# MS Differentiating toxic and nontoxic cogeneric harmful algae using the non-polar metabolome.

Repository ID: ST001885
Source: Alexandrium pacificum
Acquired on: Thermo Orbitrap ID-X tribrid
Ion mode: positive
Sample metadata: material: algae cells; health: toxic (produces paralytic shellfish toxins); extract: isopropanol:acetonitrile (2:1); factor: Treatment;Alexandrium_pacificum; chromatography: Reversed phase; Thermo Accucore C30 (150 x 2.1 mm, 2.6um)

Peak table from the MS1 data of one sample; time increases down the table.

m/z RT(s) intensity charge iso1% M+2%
300.253 64 4.2e6 - - -
456.296 64 3.4e6 - - -
281.211 64 3.2e6 - - -
367.248 64 3.0e6 - - -
484.290 64 2.5e6 - - -
397.258 64 2.4e6 - - -
512.322 64 1.9e6 - - -
389.273 64 1.4e6 - - -
387.293 64 1.3e6 - - -
319.227 64 1.3e6 - - -
429.304 64 1.3e6 - - -
272.222 64 1.2e6 - - -
239.201 64 1.1e6 - - -
605.373 64 1.1e6 - - -
413.290 64 9.0e5 - - -
534.364 64 8.5e5 - - -
640.369 64 7.3e5 - - -
393.286 64 4.3e6 - - -
376.259 64 2.2e6 - - -
630.385 64 2.1e6 - - -
351.217 64 2.1e6 - - -
406.280 64 1.2e6 - - -
421.317 64 1.1e6 - - -
485.311 64 1.0e6 - - -
513.306 64 8.7e5 - - -
556.348 65 2.3e6 - - -
578.354 65 1.2e6 - - -
626.354 65 8.6e5 - - -
355.248 66 4.3e6 1 27 -
327.253 66 4.0e6 - - -
560.343 66 3.8e6 - - -
267.196 66 3.8e6 1 20 -
500.322 66 3.7e6 - - -
544.348 66 3.6e6 1 31 -
574.359 66 3.5e6 1 34 -
470.311 66 3.2e6 - - -
532.348 66 3.0e6 1 29 -
398.290 66 2.9e6 - - -
374.290 66 2.6e6 - - -
586.359 66 2.5e6 - - -
